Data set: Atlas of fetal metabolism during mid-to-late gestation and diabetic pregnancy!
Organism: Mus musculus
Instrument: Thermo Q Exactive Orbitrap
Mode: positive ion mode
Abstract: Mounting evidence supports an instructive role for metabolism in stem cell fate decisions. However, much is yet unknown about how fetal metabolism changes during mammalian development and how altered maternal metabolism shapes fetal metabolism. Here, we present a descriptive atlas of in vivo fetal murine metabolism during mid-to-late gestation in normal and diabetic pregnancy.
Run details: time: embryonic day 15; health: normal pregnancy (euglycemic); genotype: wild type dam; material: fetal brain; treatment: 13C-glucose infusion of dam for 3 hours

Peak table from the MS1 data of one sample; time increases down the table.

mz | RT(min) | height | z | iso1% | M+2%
142.0861 | 10.05 | 2.4e4 | - | - | -
236.0729 | 10.05 | 2.0e4 | - | - | -
617.9468 | 10.05 | 1.5e4 | - | - | -
667.0819 | 10.05 | 1.5e4 | - | - | -
392.2867 | 10.05 | 8.5e3 | - | - | -
250.0503 | 10.10 | 1.2e5 | 1 | 10 | -
238.0374 | 10.10 | 8.9e4 | - | - | -
147.1126 | 10.10 | 6.4e4 | - | - | -
74.0970 | 10.10 | 5.6e4 | - | - | -
382.1995 | 10.10 | 5.3e4 | - | - | -
612.7482 | 10.10 | 5.0e4 | - | - | -
307.0238 | 10.10 | 4.3e4 | - | - | -
613.3370 | 10.10 | 3.6e4 | - | - | -
307.1462 | 10.10 | 2.7e4 | - | - | -
70.5704 | 10.10 | 2.6e4 | - | - | -
288.9781 | 10.10 | 1.9e4 | - | - | -
691.1346 | 10.10 | 1.8e4 | - | - | -
89.1078 | 10.10 | 1.7e4 | - | - | -
326.0563 | 10.10 | 1.6e4 | - | - | -
754.1756 | 10.10 | 1.5e4 | - | - | -
673.0703 | 10.10 | 1.4e4 | - | - | -
749.0792 | 10.10 | 1.4e4 | - | - | -
104.0594 | 10.10 | 1.3e4 | - | - | -
632.1314 | 10.10 | 1.3e4 | - | - | -
439.2098 | 10.10 | 1.3e4 | - | - | -
213.0641 | 10.10 | 1.2e4 | - | - | -
220.1817 | 10.10 | 1.1e4 | - | - | -
240.1702 | 10.10 | 1.1e4 | - | - | -
354.2838 | 10.10 | 1.1e4 | - | - | -
309.1648 | 10.16 | 1.7e5 | 1 | 14 | -
669.0773 | 10.16 | 1.4e5 | 1 | 50 | 57
919.2334 | 10.16 | 6.2e4 | 2 | 76 | -
308.5877 | 10.16 | 6.0e4 | - | - | -
651.1115 | 10.16 | 5.6e4 | 1 | 31 | 29
617.1555 | 10.16 | 5.4e4 | - | - | -
824.2446 | 10.16 | 4.6e4 | 1 | 37 | -
930.2233 | 10.16 | 4.6e4 | 2 | 113 | -
484.1153 | 10.16 | 3.3e4 | - | - | -
146.1650 | 10.16 | 2.9e4 | - | - | -
968.2197 | 10.16 | 2.6e4 | 2 | 82 | -
